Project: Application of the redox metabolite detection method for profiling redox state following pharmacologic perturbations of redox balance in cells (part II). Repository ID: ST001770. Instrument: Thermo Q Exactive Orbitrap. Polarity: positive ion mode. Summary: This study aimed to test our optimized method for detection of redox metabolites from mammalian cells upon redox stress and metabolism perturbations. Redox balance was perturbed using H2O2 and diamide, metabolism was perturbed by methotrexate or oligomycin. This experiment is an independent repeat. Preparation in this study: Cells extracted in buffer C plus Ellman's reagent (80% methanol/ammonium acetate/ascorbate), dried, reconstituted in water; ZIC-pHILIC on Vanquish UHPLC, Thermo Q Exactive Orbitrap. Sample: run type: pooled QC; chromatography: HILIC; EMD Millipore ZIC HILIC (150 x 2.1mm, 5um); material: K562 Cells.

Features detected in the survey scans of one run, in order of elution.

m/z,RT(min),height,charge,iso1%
349.099,8.48,1.8e5,-,-
260.171,8.48,1.6e5,-,-
157.013,8.48,1.5e5,-,-
462.146,8.48,1.4e5,-,-
196.081,8.48,1.4e5,-,-
207.097,8.48,1.4e5,-,-
787.601,8.48,1.3e5,-,-
248.112,8.48,1.2e5,-,-
189.087,8.48,1.2e5,-,-
308.121,8.48,1.0e5,-,-
353.054,8.48,9.7e4,-,-
179.040,8.52,9.5e5,-,-
499.056,8.52,9.4e5,-,-
209.077,8.52,9.3e5,-,-
191.102,8.52,8.0e5,-,-
156.029,8.52,7.9e5,-,-
148.060,8.52,6.8e5,-,-
283.049,8.52,6.4e5,-,-
497.059,8.52,6.2e5,-,-
257.066,8.52,5.1e5,-,-
513.125,8.52,5.0e5,-,-
178.071,8.52,4.5e5,-,-
299.134,8.52,4.4e5,-,-
351.158,8.52,4.0e5,-,-
223.081,8.52,3.9e5,-,-
707.074,8.52,3.8e5,-,-
442.059,8.52,3.7e5,-,-
230.113,8.52,3.7e5,-,-
226.180,8.52,3.6e5,-,-
111.008,8.52,3.4e5,-,-
233.026,8.52,2.9e5,-,-
302.070,8.52,2.9e5,-,-
360.139,8.52,2.8e5,-,-
503.050,8.52,2.8e5,-,-
99.044,8.52,2.6e5,-,-
191.066,8.52,2.4e5,-,-
215.016,8.52,2.4e5,-,-
721.053,8.52,2.4e5,-,-
213.094,8.52,2.3e5,-,-
181.033,8.52,2.1e5,-,-
181.037,8.52,2.1e5,-,-
162.040,8.52,2.0e5,-,-
129.018,8.52,2.0e5,-,-
265.102,8.52,1.9e5,-,-
80.948,8.52,1.8e5,-,-
128.070,8.52,1.5e5,-,-
382.121,8.52,1.2e5,-,-
152.056,8.52,1.0e5,-,-
383.217,8.52,8.6e4,-,-
444.056,8.55,1.0e6,-,-
285.046,8.55,9.8e5,-,-
230.095,8.55,9.3e5,-,-
177.043,8.55,9.1e5,-,-
342.044,8.55,8.8e5,-,-
448.050,8.55,7.9e5,-,-
719.057,8.55,7.5e5,-,-
231.097,8.55,5.8e5,-,-
109.028,8.55,5.8e5,-,-
287.043,8.55,5.7e5,-,-
144.029,8.55,5.6e5,-,-
501.053,8.55,5.2e5,-,-
391.053,8.55,4.9e5,-,-
110.071,8.55,4.7e5,-,-
393.050,8.55,4.2e5,-,-
264.053,8.55,4.2e5,-,-
450.047,8.55,3.0e5,-,-
275.134,8.55,2.9e5,-,-
430.229,8.55,2.4e5,-,-
289.040,8.55,1.9e5,-,-
416.224,8.55,1.9e5,-,-
399.143,8.55,1.8e5,-,-
115.957,8.55,1.8e5,-,-
495.062,8.55,1.6e5,-,-
119.034,8.55,1.5e5,-,-
126.055,8.55,1.4e5,-,-
230.027,8.59,1.0e6,-,-
90.055,8.59,9.9e5,-,-
292.102,8.59,8.5e5,-,-
230.121,8.59,7.4e5,-,-
194.084,8.59,6.5e5,-,-
84.044,8.59,5.0e5,-,-
221.063,8.59,4.6e5,-,-
317.181,8.59,4.4e5,-,-
195.105,8.59,4.1e5,-,-
625.738,8.59,3.4e5,-,-
332.146,8.59,3.3e5,-,-
328.113,8.59,2.3e5,-,-
373.208,8.59,2.2e5,-,-
215.065,8.59,1.8e5,-,-
119.085,8.59,1.7e5,-,-
348.069,8.59,1.6e5,-,-
212.064,8.59,1.6e5,-,-
234.185,8.59,1.2e5,-,-
193.094,8.62,3.7e5,-,-
950.929,8.62,3.6e5,-,-
251.123,8.66,1.1e6,-,-
138.066,8.66,9.1e5,-,-
178.058,8.66,8.0e5,-,-
336.087,8.66,7.9e5,-,-
446.158,8.66,7.4e5,-,-
98.984,8.66,3.0e5,-,-
230.078,8.66,2.9e5,-,-
125.000,8.70,8.7e5,-,-
86.096,8.70,2.4e5,-,-
91.058,8.73,9.7e5,-,-
290.134,8.73,5.3e5,-,-
170.096,8.73,4.4e5,-,-
612.169,8.77,1.1e6,-,-
87.055,8.77,1.0e6,-,-
258.091,8.77,9.1e5,-,-
87.079,8.77,8.1e5,-,-
264.142,8.77,7.9e5,-,-
154.058,8.80,6.8e5,-,-
249.155,8.80,5.8e5,-,-
72.056,8.84,7.6e5,-,-
115.069,8.84,5.4e5,-,-
132.097,8.88,5.8e5,-,-
133.062,8.88,4.3e5,-,-
336.086,8.88,4.2e5,-,-
178.058,8.91,6.3e5,-,-
309.128,8.95,1.0e6,-,-
213.098,8.95,8.1e5,-,-
319.039,8.95,5.4e5,-,-
83.060,8.95,5.3e5,-,-
94.062,8.95,4.8e5,-,-
405.208,8.95,4.7e5,-,-
143.995,8.95,3.9e5,-,-
97.028,8.95,2.6e5,-,-
82.052,8.95,1.6e5,-,-
129.139,8.98,8.1e5,-,-
234.077,8.98,7.3e5,-,-
118.079,8.98,6.7e5,-,-
244.165,8.98,5.5e5,-,-
377.202,8.98,4.9e5,-,-
163.060,8.98,4.5e5,-,-
237.108,8.98,3.3e5,-,-
371.041,8.98,3.0e5,-,-
284.079,8.98,3.0e5,-,-
427.160,8.98,2.7e5,-,-
190.034,8.98,2.2e5,-,-
144.065,8.98,2.2e5,-,-
89.107,8.98,2.0e5,-,-
174.040,9.02,1.1e6,-,-
502.136,9.02,1.0e6,-,-
157.074,9.02,9.9e5,-,-
951.042,9.02,9.8e5,-,-
162.076,9.02,6.7e5,-,-
171.055,9.02,5.2e5,-,-
248.034,9.02,5.2e5,-,-
214.091,9.02,4.9e5,-,-
517.120,9.02,4.5e5,-,-
127.039,9.02,4.2e5,-,-
112.112,9.02,4.0e5,-,-
625.737,9.02,3.9e5,-,-
199.100,9.02,3.3e5,-,-
194.084,9.02,2.6e5,-,-
210.061,9.02,2.2e5,-,-
175.119,9.02,1.7e5,-,-
130.043,9.05,9.6e5,-,-
152.047,9.05,6.1e5,-,-
158.165,9.05,4.0e5,-,-
760.582,9.05,3.2e5,-,-
339.263,9.05,1.9e5,-,-
235.634,9.09,8.9e5,-,-
950.596,9.09,5.6e5,-,-
470.260,9.09,4.0e5,-,-
277.199,9.09,3.5e5,-,-
309.048,9.09,3.2e5,-,-
331.001,9.09,3.1e5,-,-
88.076,9.09,3.0e5,-,-
356.279,9.09,2.8e5,-,-
536.164,9.09,2.5e5,-,-
147.122,9.13,7.6e5,-,-
73.789,9.13,7.1e5,-,-
428.036,9.13,6.1e5,-,-
524.057,9.13,6.0e5,-,-
130.088,9.13,5.9e5,-,-
151.048,9.13,4.9e5,-,-
358.164,9.13,4.4e5,-,-
147.064,9.13,4.3e5,-,-
177.123,9.13,3.6e5,-,-
272.171,9.13,3.0e5,-,-
129.848,9.13,2.2e5,-,-
158.154,9.13,1.8e5,-,-
789.129,9.16,6.9e5,-,-
92.016,9.16,5.2e5,-,-
338.341,9.16,4.2e5,-,-
112.023,9.16,3.9e5,-,-
171.076,9.20,9.4e5,-,-
293.145,9.20,8.2e5,-,-
147.066,9.20,7.1e5,-,-
419.315,9.20,6.8e5,-,-
130.041,9.20,4.7e5,-,-
190.118,9.20,4.7e5,-,-
112.039,9.20,3.7e5,-,-
914.142,9.20,3.5e5,-,-
85.052,9.20,3.0e5,-,-
195.123,9.20,2.3e5,-,-
147.029,9.23,9.7e5,-,-
147.125,9.23,7.0e5,-,-
708.128,9.23,4.6e5,-,-
583.114,9.23,3.1e5,-,-
177.127,9.23,3.1e5,-,-
79.021,9.23,2.1e5,-,-
127.021,9.27,1.1e6,-,-
108.011,9.27,8.1e5,-,-
147.321,9.27,2.6e5,-,-
146.834,9.27,2.6e5,-,-
125.984,9.27,2.4e5,-,-
628.076,9.27,2.1e5,-,-
633.118,9.30,9.5e5,-,-
253.032,9.30,7.7e5,-,-
883.146,9.30,6.5e5,-,-
127.020,9.30,4.7e5,-,-
458.100,9.30,4.7e5,-,-
383.089,9.30,4.0e5,-,-
86.060,9.30,3.7e5,-,-
190.107,9.30,3.4e5,-,-
210.061,9.30,2.3e5,-,-
187.126,9.30,1.9e5,-,-
134.058,9.34,1.1e6,-,-
258.075,9.34,7.2e5,-,-
143.048,9.34,5.5e5,-,-
113.023,9.34,5.4e5,-,-
265.114,9.34,4.9e5,-,-
868.867,9.34,3.8e5,-,-
323.144,9.34,3.8e5,-,-
368.082,9.34,3.1e5,-,-
833.143,9.34,2.6e5,-,-
70.029,9.34,2.5e5,-,-
648.062,9.34,2.5e5,-,-
115.050,9.34,1.6e5,-,-
91.771,9.34,1.3e5,-,-
72.044,9.38,7.3e5,-,-
133.066,9.38,5.6e5,-,-
483.108,9.38,2.6e5,-,-
252.040,9.38,2.3e5,-,-
172.060,9.38,2.1e5,-,-
133.020,9.38,1.9e5,-,-
313.143,9.38,1.9e5,-,-
204.043,9.41,8.1e5,-,-
190.071,9.41,7.1e5,-,-
266.087,9.41,6.8e5,-,-
159.029,9.41,6.3e5,-,-
273.018,9.41,5.3e5,-,-
525.043,9.41,2.7e5,-,-
233.076,9.41,2.5e5,-,-
156.071,9.41,2.4e5,-,-
301.114,9.41,2.3e5,-,-
72.081,9.41,2.2e5,-,-
378.083,9.41,1.7e5,-,-
361.171,9.41,1.6e5,-,-
258.054,9.41,1.2e5,-,-
163.071,9.41,8.6e4,-,-
391.017,9.45,4.5e5,-,-
361.056,9.45,4.4e5,-,-
284.028,9.45,4.3e5,-,-
111.008,9.45,3.9e5,-,-
210.087,9.45,2.6e5,-,-
413.996,9.45,2.4e5,-,-
465.014,9.45,2.4e5,-,-
263.087,9.45,2.3e5,-,-
101.060,9.45,2.2e5,-,-
449.050,9.45,2.0e5,-,-
340.000,9.45,1.8e5,-,-
132.102,9.45,1.8e5,-,-
222.097,9.45,1.6e5,-,-
567.050,9.48,7.3e5,-,-
263.073,9.48,6.6e5,-,-
162.076,9.48,6.5e5,-,-
375.053,9.48,5.9e5,-,-
375.040,9.48,5.9e5,-,-
551.073,9.48,4.2e5,-,-
516.033,9.48,4.2e5,-,-
274.103,9.48,4.1e5,-,-
267.097,9.48,3.9e5,-,-
365.105,9.48,3.8e5,-,-
500.055,9.48,3.0e5,-,-
144.982,9.48,2.9e5,-,-
231.097,9.48,2.8e5,-,-
480.083,9.48,2.6e5,-,-
234.076,9.48,2.4e5,-,-
360.149,9.48,2.2e5,-,-
100.076,9.48,2.0e5,-,-
214.995,9.48,2.0e5,-,-
154.044,9.48,2.0e5,-,-
589.281,9.48,1.8e5,-,-
433.330,9.48,1.7e5,-,-
316.059,9.48,1.6e5,-,-
377.028,9.48,1.6e5,-,-
194.117,9.48,1.4e5,-,-
83.060,9.48,1.4e5,-,-
148.097,9.48,1.4e5,-,-
146.980,9.48,1.3e5,-,-
122.096,9.48,1.3e5,-,-
83.271,9.48,1.1e5,-,-
136.062,9.52,1.0e6,-,-
333.176,9.52,8.8e5,-,-
371.041,9.52,5.1e5,1,41
157.074,9.52,4.7e5,-,-
868.366,9.52,3.8e5,-,-
219.097,9.52,3.4e5,-,-
391.193,9.52,3.2e5,-,-
281.061,9.52,2.9e5,-,-
232.042,9.52,2.6e5,-,-
172.116,9.52,2.6e5,-,-
625.737,9.52,2.5e5,-,-
309.128,9.52,2.2e5,-,-
544.174,9.52,2.1e5,-,-
279.158,9.52,2.0e5,-,-
420.318,9.52,2.0e5,-,-
144.065,9.52,1.6e5,-,-
158.081,9.52,1.5e5,-,-
175.119,9.52,1.3e5,-,-
384.114,9.55,5.8e5,-,-
239.139,9.55,5.7e5,-,-
129.139,9.55,4.1e5,-,-
158.165,9.55,3.1e5,-,-
425.044,9.55,2.7e5,-,-
195.123,9.55,2.6e5,-,-
356.279,9.55,1.9e5,-,-
516.151,9.59,1.1e6,-,-
202.180,9.59,4.9e5,-,-
363.187,9.59,3.6e5,-,-
119.089,9.59,2.4e5,-,-
242.076,9.63,9.8e5,-,-
184.416,9.63,6.5e5,-,-
572.186,9.66,9.3e5,-,-
71.073,9.66,3.6e5,-,-
366.950,9.66,3.5e5,-,-
183.734,9.70,8.2e5,-,-
641.736,9.70,6.7e5,-,-
91.784,9.73,4.9e5,-,-
135.101,9.73,4.7e5,-,-
80.973,9.73,3.5e5,-,-
148.054,9.77,6.3e5,-,-
871.200,9.80,9.0e5,-,-
340.111,9.80,5.7e5,-,-
170.092,9.84,3.6e5,-,-
355.067,9.84,2.3e5,-,-
184.142,9.88,1.1e6,-,-
76.459,9.88,3.6e5,-,-
139.055,9.88,2.6e5,-,-
76.457,9.88,2.3e5,-,-
98.984,9.91,9.9e5,-,-
376.026,9.91,7.6e5,-,-
116.070,9.91,5.4e5,-,-
74.024,9.91,4.3e5,-,-
272.999,9.91,4.1e5,-,-
129.138,9.91,3.1e5,-,-
420.318,9.91,2.2e5,-,-
126.266,9.91,2.2e5,-,-
177.127,9.91,2.1e5,-,-
433.330,9.91,2.1e5,-,-
475.095,9.91,1.7e5,-,-
274.068,9.95,4.8e5,-,-
716.155,9.95,3.3e5,-,-
611.101,9.95,2.4e5,-,-
187.126,9.95,1.9e5,-,-
258.109,9.98,5.1e5,-,-
522.135,10.02,7.1e5,-,-
462.146,10.02,1.9e5,-,-
132.102,10.02,1.5e5,-,-
448.047,10.05,7.3e5,1,19
927.139,10.05,5.1e5,-,-
544.121,10.05,2.4e5,-,-
417.090,10.05,1.9e5,-,-
79.021,10.05,1.4e5,-,-
328.011,10.05,1.3e5,-,-
234.024,10.09,7.4e5,-,-
212.053,10.09,6.2e5,-,-
639.071,10.09,5.0e5,-,-
606.144,10.09,5.0e5,1,33
310.112,10.09,3.6e5,-,-
275.052,10.09,2.9e5,-,-
431.072,10.09,2.1e5,-,-
158.154,10.09,2.0e5,-,-
321.053,10.09,1.6e5,-,-
315.058,10.09,1.5e5,-,-
122.096,10.09,1.4e5,-,-
383.399,10.09,1.2e5,-,-
308.064,10.09,8.4e4,-,-
184.116,10.09,8.1e4,-,-
213.040,10.13,1.0e6,-,-
216.014,10.13,9.2e5,-,-
845.148,10.13,8.2e5,-,-
343.112,10.13,6.1e5,-,-
194.032,10.13,5.3e5,-,-
195.016,10.13,5.3e5,-,-
325.101,10.13,4.9e5,-,-
300.084,10.13,3.5e5,-,-
377.098,10.13,2.9e5,-,-
325.042,10.13,2.8e5,-,-
867.129,10.13,2.5e5,-,-
428.178,10.13,2.3e5,-,-
122.995,10.13,2.0e5,-,-
367.077,10.13,2.0e5,-,-
572.066,10.13,1.8e5,-,-
123.979,10.13,1.6e5,-,-
136.048,10.13,1.6e5,-,-
